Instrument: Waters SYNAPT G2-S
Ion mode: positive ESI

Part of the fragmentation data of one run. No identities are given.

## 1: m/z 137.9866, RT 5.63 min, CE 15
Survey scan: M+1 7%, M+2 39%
100.9549 / 100.0

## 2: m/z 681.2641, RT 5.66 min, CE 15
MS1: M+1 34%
361.0696 / 100.0
681.2618 / 57.2
361.0801 / 20.2
362.0790 / 16.4
119.0093 / 14.6
213.0505 / 11.0
368.8510 / 8.6
500.9012 / 7.2
254.0652 / 6.2
364.0781 / 5.8
677.9200 / 5.8
168.0756 / 5.6
258.9365 / 5.5
576.2322 / 5.2
355.4059 / 4.8
451.0135 / 4.8
453.9426 / 4.8
293.1236 / 4.8

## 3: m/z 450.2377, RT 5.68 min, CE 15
276.1562 / 100.0
275.1232 / 27.5
277.1372 / 17.9
259.1253 / 16.3
450.2377 / 10.1
435.1556 / 9.1
160.9845 / 8.4
278.1397 / 8.0
149.0580 / 7.3
276.1351 / 7.0
277.1608 / 6.9
138.0894 / 6.1
243.1323 / 6.0
259.1188 / 5.7
119.0171 / 5.5
203.0674 / 5.4
121.0289 / 5.1
228.1140 / 4.6

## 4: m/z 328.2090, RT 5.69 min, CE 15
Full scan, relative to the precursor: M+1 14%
109.0999 / 100.0
227.8804 / 55.9
209.8750 / 34.7
209.8687 / 31.2
125.0962 / 19.8
210.8797 / 19.0
271.1531 / 15.4
119.0844 / 14.2
144.1010 / 13.7
151.1119 / 11.4
210.8751 / 10.9
149.9043 / 10.5
165.9384 / 9.6
277.7655 / 9.6
249.0767 / 8.7
165.0501 / 8.5
217.8437 / 8.2
177.0674 / 8.0

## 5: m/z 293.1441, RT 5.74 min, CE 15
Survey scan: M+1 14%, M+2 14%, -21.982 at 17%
132.9934 / 100.0
146.9833 / 80.6
162.0593 / 67.2
132.9038 / 64.5
115.0542 / 61.2
196.1363 / 58.2
220.0694 / 58.2
143.0862 / 56.7
128.9220 / 52.2
164.0417 / 52.2
262.0677 / 49.2
113.9389 / 47.8
187.1107 / 47.8
131.0837 / 46.3
107.0839 / 44.5
118.9183 / 43.3
123.9799 / 43.3
131.8611 / 43.3

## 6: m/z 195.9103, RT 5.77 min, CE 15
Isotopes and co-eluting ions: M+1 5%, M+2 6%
138.0656 / 100.0
163.0842 / 87.8
151.1071 / 84.8
105.0695 / 81.8
130.0654 / 78.8
142.0735 / 78.8
123.0782 / 75.7
155.1158 / 72.7
113.9623 / 72.3
124.9034 / 66.7
173.0097 / 60.6
186.0847 / 60.6
165.0692 / 57.6
115.9611 / 57.4
102.0470 / 54.5
131.0005 / 48.5
103.0562 / 45.4
138.0614 / 28.1

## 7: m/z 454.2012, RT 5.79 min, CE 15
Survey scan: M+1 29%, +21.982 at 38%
278.1721 / 100.0
279.1761 / 25.7
279.1530 / 11.4
131.0494 / 8.6
193.0830 / 5.2
168.1369 / 3.9
149.0589 / 3.5
112.0746 / 3.2
281.1656 / 3.2
255.0297 / 2.4
123.0462 / 2.4
190.0212 / 2.4
149.0552 / 2.2
260.1594 / 2.1
123.0421 / 2.1
192.0199 / 2.1
280.1793 / 2.1
281.1737 / 2.0

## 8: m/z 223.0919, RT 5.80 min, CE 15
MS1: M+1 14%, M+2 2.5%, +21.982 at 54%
105.0697 / 100.0
117.0138 / 100.0
150.0795 / 100.0
163.0424 / 89.8
119.0839 / 85.7
167.9142 / 79.6
128.8693 / 71.4
155.0814 / 69.4
139.9548 / 65.3
132.9014 / 61.2
187.1046 / 59.2
215.0874 / 59.2
123.0991 / 55.1
182.0669 / 54.9
163.9323 / 49.0
140.9830 / 46.9
122.8794 / 46.5
152.0578 / 44.9

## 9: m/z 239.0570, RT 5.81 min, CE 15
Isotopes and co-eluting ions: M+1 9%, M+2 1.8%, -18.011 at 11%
158.0727 / 100.0
161.1310 / 87.7
158.8972 / 65.3
151.0711 / 63.3
152.0605 / 59.2
184.9885 / 57.1
111.9854 / 51.0
118.0629 / 42.8
161.0788 / 42.8
197.0612 / 42.8
151.9016 / 40.8
160.0712 / 40.8
110.9749 / 38.8
120.0802 / 38.8
158.1519 / 38.8
176.0630 / 38.0
134.8985 / 34.7
103.0518 / 30.6

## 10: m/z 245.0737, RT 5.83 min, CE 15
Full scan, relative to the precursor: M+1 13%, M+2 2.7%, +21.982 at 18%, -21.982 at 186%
132.9024 / 100.0
142.0805 / 100.0
115.0545 / 92.9
143.0737 / 92.9
149.0652 / 82.1
143.0849 / 75.0
188.0652 / 75.0
161.0593 / 69.6
129.0616 / 67.9
169.0219 / 67.9
145.0635 / 64.3
205.9884 / 57.1
159.9793 / 55.4
179.0843 / 51.8
235.2055 / 51.8
112.9853 / 48.2
196.0734 / 48.2
157.0638 / 46.4

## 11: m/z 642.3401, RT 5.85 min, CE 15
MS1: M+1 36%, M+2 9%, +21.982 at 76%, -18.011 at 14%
412.2794 / 100.0
337.2496 / 56.0
413.2830 / 32.2
430.2908 / 31.6
319.2389 / 28.1
209.1289 / 15.0
338.2542 / 12.8
320.2407 / 9.7
213.1624 / 8.1
431.2886 / 7.9
159.1155 / 7.8
227.1424 / 6.9
431.2975 / 6.1
183.1160 / 6.0
197.1324 / 5.8
157.0986 / 4.5
185.1299 / 4.3
199.1457 / 4.2

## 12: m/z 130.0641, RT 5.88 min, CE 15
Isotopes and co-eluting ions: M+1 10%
103.0546 / 100.0
104.0574 / 100.0
130.0606 / 88.3
130.0652 / 84.8
106.0718 / 32.7
128.0609 / 28.9

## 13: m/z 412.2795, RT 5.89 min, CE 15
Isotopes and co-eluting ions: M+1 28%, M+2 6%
412.2780 / 100.0
237.1433 / 77.0
301.1447 / 64.1
181.0626 / 49.0
119.0871 / 39.8
237.1485 / 34.6
126.0908 / 33.7
185.1368 / 32.8
155.0826 / 32.6
238.1509 / 32.1
337.2477 / 32.0
166.9316 / 28.7
249.0363 / 26.4
131.0845 / 25.9
224.0101 / 25.9
156.0945 / 25.3
110.0686 / 23.6
219.0746 / 23.6

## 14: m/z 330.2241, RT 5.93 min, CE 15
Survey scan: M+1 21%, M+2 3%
109.1005 / 100.0
330.2243 / 75.3
127.1114 / 18.6
144.0998 / 14.7
110.1037 / 5.7
271.1483 / 5.4
107.0860 / 4.7
133.1011 / 3.2
117.0682 / 2.8
105.0697 / 2.6
271.1565 / 2.5
227.1388 / 2.5
183.1148 / 2.4
253.1935 / 2.3
295.2057 / 2.1
169.1001 / 2.1
145.0979 / 1.8
129.0755 / 1.8

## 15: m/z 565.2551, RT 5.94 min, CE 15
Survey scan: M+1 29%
389.2249 / 100.0
565.2546 / 41.8
390.2291 / 26.3
391.2390 / 10.4
217.0305 / 3.4
282.1991 / 3.2
504.1588 / 3.0
199.9980 / 2.7
175.1101 / 2.5
330.8065 / 2.5
163.0009 / 2.5
149.9977 / 2.2
199.0224 / 2.2
192.1369 / 2.1
389.1914 / 2.1
389.1501 / 2.0
205.1439 / 2.0
105.0691 / 1.9

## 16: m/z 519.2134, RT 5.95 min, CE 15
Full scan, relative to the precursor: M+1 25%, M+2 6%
343.1827 / 100.0
344.1898 / 62.0
515.6971 / 43.3
430.3879 / 38.8
300.0866 / 37.3
153.0215 / 35.1
343.1123 / 35.1
249.1456 / 34.4
358.0226 / 32.9
322.1605 / 32.1
345.2627 / 29.1
412.8386 / 29.1
285.0637 / 28.4
319.1051 / 28.4
444.8915 / 28.4
478.1893 / 28.4
285.1633 / 27.6
360.1140 / 27.6

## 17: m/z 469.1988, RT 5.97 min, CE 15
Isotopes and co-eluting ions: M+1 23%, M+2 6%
293.1687 / 100.0
294.1691 / 48.1
297.1636 / 21.1
345.1742 / 19.1
295.1839 / 13.3
305.1418 / 10.5
166.0906 / 10.4
349.1717 / 10.4
197.1595 / 8.6
295.0452 / 7.3
175.0749 / 7.1
257.1243 / 6.9
274.1411 / 6.9
277.1094 / 6.7
295.1521 / 6.7
307.1506 / 6.7
469.1947 / 6.7
194.0509 / 6.5

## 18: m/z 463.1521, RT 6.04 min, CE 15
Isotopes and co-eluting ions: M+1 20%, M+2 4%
195.1178 / 100.0
288.1573 / 100.0
196.8819 / 93.8
180.0996 / 65.0
277.1452 / 65.0
163.1217 / 63.7
212.0846 / 58.8
245.0501 / 57.5
445.1334 / 57.5
227.1782 / 53.7
199.0036 / 52.5
168.0424 / 50.0
362.7268 / 48.8
313.1187 / 47.5
174.0107 / 46.6
171.9814 / 46.3
236.1944 / 46.3
218.0367 / 43.7

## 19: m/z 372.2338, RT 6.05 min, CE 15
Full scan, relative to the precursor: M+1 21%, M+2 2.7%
133.0982 / 100.0
187.9648 / 68.4
293.9450 / 64.6
126.0207 / 63.3
132.0802 / 63.3
119.0844 / 59.5
293.1872 / 59.5
152.1502 / 57.0
131.0823 / 54.4
180.0849 / 51.9
173.9430 / 50.6
334.7796 / 49.4
296.1008 / 48.1
235.0704 / 46.8
248.0139 / 45.6
261.1145 / 45.6
191.0818 / 44.3
298.1252 / 41.8

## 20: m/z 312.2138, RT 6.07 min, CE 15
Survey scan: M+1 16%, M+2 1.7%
123.1163 / 100.0
312.2137 / 71.7
123.1128 / 29.6
253.1436 / 22.5
144.1006 / 21.4
124.1170 / 14.6
222.2458 / 13.4
253.1384 / 13.1
145.1036 / 10.8
131.0871 / 10.1
116.8625 / 9.9
152.8641 / 9.9
126.9681 / 9.7
254.1467 / 9.4
136.1476 / 8.1
199.0330 / 8.0
277.2021 / 7.7
145.9596 / 7.5

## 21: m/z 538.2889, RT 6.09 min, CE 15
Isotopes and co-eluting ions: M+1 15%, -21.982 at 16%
538.2897 / 100.0
361.2743 / 14.6
253.1444 / 5.8
361.1589 / 5.6
485.4969 / 5.3
198.0505 / 5.2
153.0702 / 5.1
166.0950 / 5.1
355.0367 / 5.0
517.9426 / 5.0
365.1852 / 4.9
498.9039 / 4.9
363.2102 / 4.9
456.2164 / 4.8
131.9602 / 4.7
523.2191 / 4.7
141.0975 / 4.6
482.6732 / 4.5

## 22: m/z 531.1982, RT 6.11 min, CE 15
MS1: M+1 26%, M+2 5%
531.1993 / 100.0
355.1711 / 78.6
199.0205 / 45.3
375.0500 / 40.6
357.0408 / 21.8
217.0296 / 15.2
357.2052 / 12.7
200.0244 / 12.2
306.1033 / 10.3
356.1690 / 9.1
376.0548 / 8.3
358.2358 / 8.0
237.1404 / 7.3
347.0503 / 6.5
300.1205 / 5.9
145.0150 / 5.1
340.1893 / 4.9
237.1198 / 4.8

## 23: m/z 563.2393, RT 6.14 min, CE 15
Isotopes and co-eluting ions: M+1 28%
387.2101 / 100.0
389.2247 / 56.9
563.2391 / 36.2
388.2137 / 26.0
199.0194 / 10.4
390.2311 / 9.1
390.2216 / 5.5
369.1956 / 3.4
162.9998 / 3.3
207.9111 / 2.7
157.0189 / 2.5
429.2182 / 1.8
217.0279 / 1.6
181.0100 / 1.5
183.1170 / 1.2
253.1897 / 1.2
283.2049 / 1.1
269.1925 / 1.1

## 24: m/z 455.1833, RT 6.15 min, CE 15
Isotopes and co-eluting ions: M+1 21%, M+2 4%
279.1538 / 100.0
281.1708 / 19.6
455.1854 / 16.9
395.1974 / 13.3
218.0597 / 11.2
280.1577 / 9.8
394.1959 / 8.1
119.0843 / 7.5
125.0989 / 7.1
280.1955 / 7.0
279.1874 / 6.8
283.1068 / 6.1
395.9987 / 5.8
121.0626 / 5.6
142.0753 / 5.6
399.1606 / 5.6
236.0548 / 5.5
270.1200 / 5.5

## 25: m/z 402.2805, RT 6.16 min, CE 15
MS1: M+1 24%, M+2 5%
135.0830 / 100.0
325.9859 / 98.4
285.1512 / 88.7
363.1097 / 83.9
320.9926 / 80.6
167.9860 / 79.0
312.1725 / 77.4
228.1010 / 72.6
307.7407 / 70.9
105.0731 / 67.7
173.0640 / 67.7
248.0382 / 62.9
149.1284 / 62.2
275.1718 / 61.3
227.0775 / 59.7
166.0770 / 54.8
183.1162 / 54.8
203.0302 / 54.8

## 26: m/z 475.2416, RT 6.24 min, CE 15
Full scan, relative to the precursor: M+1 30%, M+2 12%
303.1504 / 100.0
353.1850 / 26.7
134.1021 / 26.5
299.1230 / 23.3
317.1055 / 23.3
203.1420 / 20.6
146.0571 / 20.2
131.0845 / 19.1
301.1348 / 19.1
372.0270 / 17.9
297.0316 / 17.5
335.1837 / 17.2
215.1069 / 16.4
473.0613 / 16.4
148.1076 / 16.0
232.0396 / 16.0
395.2117 / 16.0
460.1873 / 16.0

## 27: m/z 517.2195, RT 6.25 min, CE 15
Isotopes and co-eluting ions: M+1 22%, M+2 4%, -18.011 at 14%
297.1373 / 100.0
345.1627 / 81.8
341.2077 / 60.6
207.1370 / 58.1
378.4577 / 53.1
324.1171 / 46.9
447.4516 / 44.8
441.1841 / 40.6
110.0731 / 39.2
210.0348 / 36.4
230.0853 / 36.4
342.1416 / 35.7
341.2236 / 34.3
352.9925 / 34.3
223.0611 / 31.5
306.2767 / 31.5
339.1365 / 30.8
306.0373 / 30.1

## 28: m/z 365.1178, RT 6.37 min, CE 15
285.1774 / 100.0
236.0938 / 92.4
183.0788 / 90.9
203.0682 / 88.8
253.1029 / 77.3
141.0669 / 74.4
147.9970 / 72.8
323.1078 / 72.8
143.0827 / 69.7
162.0605 / 69.7
199.0194 / 69.7
310.1510 / 65.2
313.0816 / 65.2
178.0399 / 63.6
194.0982 / 62.1
330.2247 / 62.1
131.0455 / 60.6
270.0998 / 60.6

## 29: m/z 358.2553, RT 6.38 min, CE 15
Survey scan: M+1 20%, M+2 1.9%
278.1736 / 100.0
105.0701 / 52.6
161.1308 / 37.3
358.2550 / 27.9
131.0471 / 27.3
108.9602 / 24.9
228.0279 / 24.1
185.1321 / 22.9
177.0657 / 20.2
144.1015 / 20.1
103.0539 / 19.7
175.0768 / 18.5
233.1250 / 18.3
131.0894 / 18.1
181.0530 / 18.1
197.0455 / 18.1
229.0811 / 18.1
157.0628 / 18.0

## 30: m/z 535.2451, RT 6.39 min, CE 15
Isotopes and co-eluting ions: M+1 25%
359.2206 / 100.0
359.1814 / 64.9
199.0194 / 54.5
396.9304 / 54.5
268.0886 / 40.5
361.0891 / 33.1
358.2512 / 31.7
183.0799 / 30.6
361.2343 / 27.6
400.3468 / 26.3
249.0807 / 25.7
407.6698 / 25.7
263.0203 / 25.1
361.1913 / 25.1
434.1343 / 25.1
130.0855 / 23.9
360.1806 / 23.9
477.1700 / 23.9

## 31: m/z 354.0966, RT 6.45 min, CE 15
145.1008 / 100.0
105.0682 / 73.8
135.1167 / 71.5
189.0544 / 66.0
213.1632 / 64.7
157.0988 / 62.1
185.1315 / 61.6
107.0850 / 50.0
133.0995 / 48.4
129.0681 / 44.1
143.0846 / 41.8
159.1156 / 35.7
109.0997 / 35.6
144.0910 / 35.3
117.0694 / 34.5
119.0846 / 30.3
173.1297 / 28.1
133.1036 / 26.3

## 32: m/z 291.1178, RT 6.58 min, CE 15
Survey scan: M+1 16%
164.0492 / 100.0
177.0883 / 96.9
133.0421 / 93.8
129.0693 / 81.7
137.0577 / 77.6
135.0787 / 75.0
142.0779 / 57.3
147.0438 / 54.2
131.0834 / 53.1
137.0634 / 52.6
110.9759 / 52.1
202.0722 / 40.6
207.0826 / 40.6
250.0819 / 39.6
138.0688 / 37.7
147.1158 / 37.5
167.0842 / 37.2
139.0553 / 36.5

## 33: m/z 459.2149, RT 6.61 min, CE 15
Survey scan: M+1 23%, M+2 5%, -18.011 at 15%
283.1855 / 100.0
284.1895 / 23.5
134.9610 / 9.2
459.2116 / 8.8
287.1599 / 6.3
285.1424 / 6.1
285.1896 / 4.6
145.0990 / 2.8
173.0947 / 2.6
235.9403 / 2.5
354.2073 / 2.0
133.0215 / 1.8
267.1696 / 1.8
356.9194 / 1.8
395.3424 / 1.7
283.1240 / 1.7
327.0463 / 1.6
333.9263 / 1.6

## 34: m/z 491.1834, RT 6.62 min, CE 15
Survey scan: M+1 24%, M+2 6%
315.1533 / 100.0
317.1356 / 20.1
491.1839 / 18.8
316.1575 / 15.8
317.1651 / 15.6
451.2407 / 10.6
109.0973 / 9.2
195.7657 / 9.2
255.1146 / 9.2
186.0096 / 8.8
312.0948 / 8.8
473.1935 / 8.5
281.0266 / 8.2
156.0307 / 8.0
272.2038 / 7.8
315.1906 / 7.8
295.1194 / 7.7
171.0635 / 7.5

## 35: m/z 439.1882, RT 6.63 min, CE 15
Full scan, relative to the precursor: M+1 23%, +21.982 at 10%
263.1604 / 100.0
265.1748 / 65.9
243.0848 / 12.6
336.1885 / 10.3
264.1651 / 10.3
439.1940 / 9.6
262.1490 / 8.8
267.1532 / 7.4
439.1824 / 6.7
279.9899 / 6.6
359.2205 / 6.5
247.1523 / 6.4
151.1108 / 6.2
127.0387 / 5.8
245.1299 / 5.7
318.1098 / 5.5
423.1612 / 5.5
264.1594 / 5.4

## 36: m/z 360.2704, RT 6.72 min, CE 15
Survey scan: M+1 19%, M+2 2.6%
149.0637 / 100.0
304.1922 / 89.0
313.1496 / 63.7
246.0451 / 57.1
263.1246 / 56.1
281.1418 / 52.7
116.0506 / 51.7
181.0995 / 49.4
279.1283 / 47.5
239.1088 / 45.0
145.0996 / 44.6
241.1297 / 43.9
234.0956 / 42.8
261.0889 / 42.8
199.1464 / 41.7
273.1136 / 39.6
281.0693 / 39.6
199.1414 / 38.6

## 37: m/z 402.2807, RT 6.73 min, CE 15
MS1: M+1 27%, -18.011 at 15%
402.2786 / 100.0
181.1581 / 36.2
163.1474 / 14.6
109.0992 / 12.6
144.1019 / 9.9
241.1796 / 9.9
133.0984 / 9.7
105.0678 / 9.7
227.1347 / 9.0
256.0831 / 9.0
137.1346 / 9.0
121.0986 / 8.8
141.0223 / 6.5
385.1992 / 6.4
263.0565 / 5.9
277.1630 / 5.8
178.1622 / 5.5
107.0840 / 5.3

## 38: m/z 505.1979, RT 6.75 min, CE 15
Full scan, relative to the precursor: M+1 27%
329.1690 / 100.0
505.1986 / 87.6
330.1710 / 28.8
390.8367 / 16.6
331.1834 / 10.5
333.1986 / 8.6
425.8565 / 7.3
465.3210 / 5.2
489.2741 / 5.0
169.8583 / 4.5
275.8718 / 4.2
499.1493 / 3.7
484.1392 / 3.4
324.9291 / 3.3
374.7119 / 3.3
148.1100 / 3.2
199.0192 / 3.1
411.3593 / 3.1

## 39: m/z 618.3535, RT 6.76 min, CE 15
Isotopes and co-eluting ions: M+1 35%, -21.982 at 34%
618.3499 / 100.0
444.2219 / 7.5
273.1126 / 6.0
235.1309 / 4.3
448.4205 / 4.1
199.9219 / 3.6
466.0287 / 3.6
349.9931 / 3.5
498.3037 / 3.2
497.2588 / 3.2
356.9814 / 3.1
244.0785 / 3.0
302.3665 / 3.0
410.4101 / 2.9
510.1930 / 2.9
315.1585 / 2.8
467.0750 / 2.8
370.4126 / 2.7

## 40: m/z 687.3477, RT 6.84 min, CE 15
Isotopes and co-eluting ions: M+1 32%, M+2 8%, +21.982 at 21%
355.1693 / 100.0
515.2546 / 31.6
319.0688 / 30.6
277.0524 / 22.3
415.3170 / 22.3
429.1756 / 21.2
439.2445 / 20.7
264.0605 / 19.2
394.1326 / 18.1
297.1327 / 17.6
591.3466 / 17.6
330.0540 / 17.1
391.1779 / 14.5
355.1519 / 14.0
199.0205 / 13.9
162.9872 / 13.5
314.1179 / 13.5
343.0759 / 13.5

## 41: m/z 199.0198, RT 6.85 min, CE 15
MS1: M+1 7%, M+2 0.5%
141.0690 / 100.0
128.0617 / 73.9
129.0696 / 63.6
157.0957 / 56.8
174.1896 / 47.7
142.0727 / 42.0
145.0639 / 40.9
145.0985 / 35.2
117.0679 / 33.0
152.0634 / 31.8
119.0147 / 29.5
185.1320 / 28.4
116.9706 / 25.0
117.0533 / 23.9
127.0539 / 23.9
119.0820 / 22.7
152.0813 / 22.7
106.0755 / 22.6

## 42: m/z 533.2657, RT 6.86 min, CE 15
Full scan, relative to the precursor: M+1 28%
359.1788 / 100.0
341.1672 / 12.1
357.2762 / 11.2
492.2592 / 10.4
357.1949 / 7.0
313.2064 / 6.8
145.1001 / 6.7
357.2376 / 6.5
491.2532 / 6.0
360.1841 / 5.3
359.1514 / 5.3
301.1705 / 5.1
359.1454 / 5.0
533.2650 / 5.0
264.0743 / 4.7
359.2207 / 4.4
360.2226 / 4.2
217.0331 / 3.6

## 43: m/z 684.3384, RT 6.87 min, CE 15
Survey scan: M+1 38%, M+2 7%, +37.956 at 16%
244.2356 / 100.0
508.3168 / 43.3
387.1400 / 42.5
366.1341 / 41.7
405.2065 / 39.4
443.0028 / 33.9
409.1519 / 32.3
348.1383 / 31.5
493.0302 / 31.5
508.2819 / 31.3
408.1790 / 29.9
413.9144 / 29.1
279.9669 / 27.6
285.1343 / 24.4
640.0458 / 24.4
174.9697 / 22.8
311.0753 / 22.8
334.1320 / 22.8

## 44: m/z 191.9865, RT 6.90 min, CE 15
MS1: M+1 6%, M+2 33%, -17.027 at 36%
119.0820 / 100.0
158.0716 / 80.3
165.0710 / 57.8
105.0714 / 53.5
173.0962 / 50.7
138.0662 / 49.3
107.0478 / 42.3
135.0464 / 40.8
110.9978 / 37.8
175.1104 / 36.6
134.0786 / 26.8
152.0580 / 25.3
137.1753 / 22.5
112.9994 / 21.1

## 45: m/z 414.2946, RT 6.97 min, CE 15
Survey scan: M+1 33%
119.0858 / 100.0
201.1601 / 98.5
133.1015 / 83.1
321.2560 / 81.8
177.1264 / 73.2
145.1009 / 72.2
161.1311 / 72.2
272.2758 / 69.1
105.0690 / 62.1
215.1784 / 57.0
185.1327 / 56.1
211.1473 / 54.6
159.1128 / 54.2
213.1621 / 52.5
158.0800 / 51.1
339.2686 / 49.1
187.1485 / 48.2
157.1005 / 46.7

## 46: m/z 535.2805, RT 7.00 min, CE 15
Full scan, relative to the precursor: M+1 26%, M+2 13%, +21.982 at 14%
359.2153 / 100.0
359.2536 / 96.7
535.2792 / 91.6
109.9457 / 77.5
322.0520 / 47.0
360.2123 / 41.7
360.2572 / 38.4
337.9747 / 37.7
177.1622 / 36.4
362.2823 / 34.4
325.1264 / 29.8
361.2184 / 29.7
494.1311 / 25.8
325.0747 / 25.2
263.9965 / 24.5
361.1906 / 23.8
362.1949 / 23.8
250.0629 / 21.2

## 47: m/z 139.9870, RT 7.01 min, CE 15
128.0585 / 100.0
100.9583 / 95.8
127.9480 / 62.5

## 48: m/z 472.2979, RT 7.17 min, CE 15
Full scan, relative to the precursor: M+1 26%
472.2976 / 100.0
454.2870 / 49.5
455.2907 / 27.1
456.2932 / 3.1
328.1603 / 1.7
436.2084 / 1.4
440.7295 / 1.4
399.7961 / 1.3
297.2045 / 1.3
297.1981 / 1.2
391.3587 / 1.2
405.9427 / 1.1
160.8581 / 1.1
166.8943 / 1.1
312.3047 / 1.1
190.8525 / 1.0
207.9740 / 1.0
250.0838 / 1.0

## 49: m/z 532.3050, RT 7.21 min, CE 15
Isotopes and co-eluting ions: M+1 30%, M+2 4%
359.2163 / 100.0
427.1464 / 25.1
357.1958 / 18.6
221.0022 / 18.3
358.2404 / 17.0
369.1411 / 16.1
136.9179 / 15.8
532.3066 / 15.2
211.1039 / 12.4
345.8546 / 12.4
295.1208 / 12.1
127.0108 / 11.1
398.1942 / 9.9
338.2997 / 9.3
350.0452 / 9.3
191.0698 / 9.0
171.0077 / 8.7
209.1481 / 8.7

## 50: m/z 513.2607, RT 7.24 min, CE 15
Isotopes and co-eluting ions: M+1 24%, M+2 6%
337.2305 / 100.0
338.2346 / 19.6
513.2581 / 15.1
338.2429 / 5.7
338.2256 / 3.7
339.2442 / 3.1
213.1598 / 2.8
165.8081 / 2.5
337.7375 / 2.4
486.2469 / 2.3
189.0892 / 2.2
321.2551 / 2.0
335.2195 / 2.0
109.0882 / 1.9
467.1375 / 1.9
377.0407 / 1.8
397.2642 / 1.8
258.9277 / 1.7

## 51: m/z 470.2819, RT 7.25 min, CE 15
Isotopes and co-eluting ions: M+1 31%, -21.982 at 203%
470.2823 / 100.0
395.2497 / 2.2
413.2613 / 0.7
452.2701 / 0.5

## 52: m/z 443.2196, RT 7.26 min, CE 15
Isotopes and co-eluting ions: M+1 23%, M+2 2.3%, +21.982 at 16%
161.1308 / 100.0
327.2472 / 95.8
225.1066 / 84.4
119.0879 / 78.7
204.1116 / 78.7
443.2247 / 70.1
147.1184 / 68.7
159.1168 / 67.2
229.1571 / 58.6
338.1084 / 57.2
157.0984 / 52.9
115.0561 / 51.5
199.9724 / 50.0
199.0052 / 48.6
199.1439 / 48.6
228.8430 / 48.6
267.1732 / 48.6
322.3958 / 48.6

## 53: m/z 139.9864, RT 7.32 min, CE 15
115.0523 / 100.0

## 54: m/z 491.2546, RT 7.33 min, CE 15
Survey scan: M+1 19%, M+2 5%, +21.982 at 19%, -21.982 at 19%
317.2017 / 100.0
195.0734 / 82.2
387.8098 / 69.5
311.1485 / 68.3
319.2253 / 62.0
317.1707 / 54.3
299.1921 / 53.1
303.2258 / 51.8
317.2115 / 50.4
298.0476 / 49.3
315.2240 / 46.8
335.3675 / 46.8
147.1184 / 44.2
217.0243 / 42.6
309.0071 / 39.2
148.1155 / 37.9
386.0138 / 36.7
463.1736 / 36.7

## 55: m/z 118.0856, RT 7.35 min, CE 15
118.0834 / 100.0

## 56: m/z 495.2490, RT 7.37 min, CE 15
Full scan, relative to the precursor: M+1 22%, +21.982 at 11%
319.2209 / 100.0
371.4570 / 15.0
447.1779 / 14.8
166.1805 / 13.6
203.1797 / 13.0
321.2012 / 12.5
245.9036 / 11.1
252.9411 / 10.9
495.2542 / 10.8
225.1607 / 10.7
131.0144 / 10.0
263.2687 / 10.0
360.7137 / 10.0
109.9417 / 9.5
289.6964 / 9.5
242.8272 / 9.1
308.3008 / 9.1
489.1723 / 9.1

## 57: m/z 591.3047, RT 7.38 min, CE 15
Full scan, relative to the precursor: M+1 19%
591.3066 / 100.0
415.2747 / 68.2
588.6946 / 61.0
416.2808 / 36.4
482.3143 / 35.1
499.1734 / 33.1
290.9742 / 26.6
512.0463 / 26.0
536.6749 / 25.3
148.9158 / 23.4
486.8838 / 23.4
555.2381 / 23.4
358.7841 / 21.4
546.7121 / 20.8
490.7107 / 20.1
497.7598 / 20.1
506.6007 / 19.5
557.6562 / 19.5

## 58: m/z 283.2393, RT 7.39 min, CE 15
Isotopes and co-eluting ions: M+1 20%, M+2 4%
114.9371 / 100.0
134.0954 / 66.7
227.8851 / 61.1
103.0563 / 59.3
189.1634 / 59.3
145.1007 / 57.4
252.2933 / 57.4
175.8637 / 55.6
111.0439 / 53.7
153.0214 / 48.1
114.0650 / 46.3
252.1163 / 46.3
177.1610 / 46.3
210.1347 / 44.4
237.0950 / 42.6
138.0894 / 40.7
269.2202 / 40.7
169.0749 / 38.9

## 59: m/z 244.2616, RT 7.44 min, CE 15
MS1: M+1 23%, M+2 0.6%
157.1024 / 100.0
207.0641 / 97.6
128.0447 / 90.7
171.0753 / 74.4
212.0660 / 67.4
131.0857 / 65.1
205.0533 / 65.1
128.0619 / 62.8
187.1111 / 62.8
135.0827 / 61.1
109.1012 / 58.1
117.0695 / 58.1
124.0865 / 58.1
107.0842 / 55.8
116.0577 / 53.4
225.0717 / 46.5
164.0072 / 45.7
119.0838 / 44.2

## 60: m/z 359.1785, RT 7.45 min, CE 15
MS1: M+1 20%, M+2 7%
324.1887 / 100.0
145.0984 / 75.9
216.0920 / 68.5
230.0546 / 68.5
250.1873 / 62.9
157.0983 / 59.3
200.1042 / 53.7
277.1091 / 53.7
129.0703 / 48.1
343.2218 / 46.3
257.8108 / 42.6
287.1969 / 42.6
207.0673 / 42.3
117.0313 / 38.9
135.0016 / 38.9
193.1051 / 38.9
207.1143 / 38.9
269.1085 / 38.9
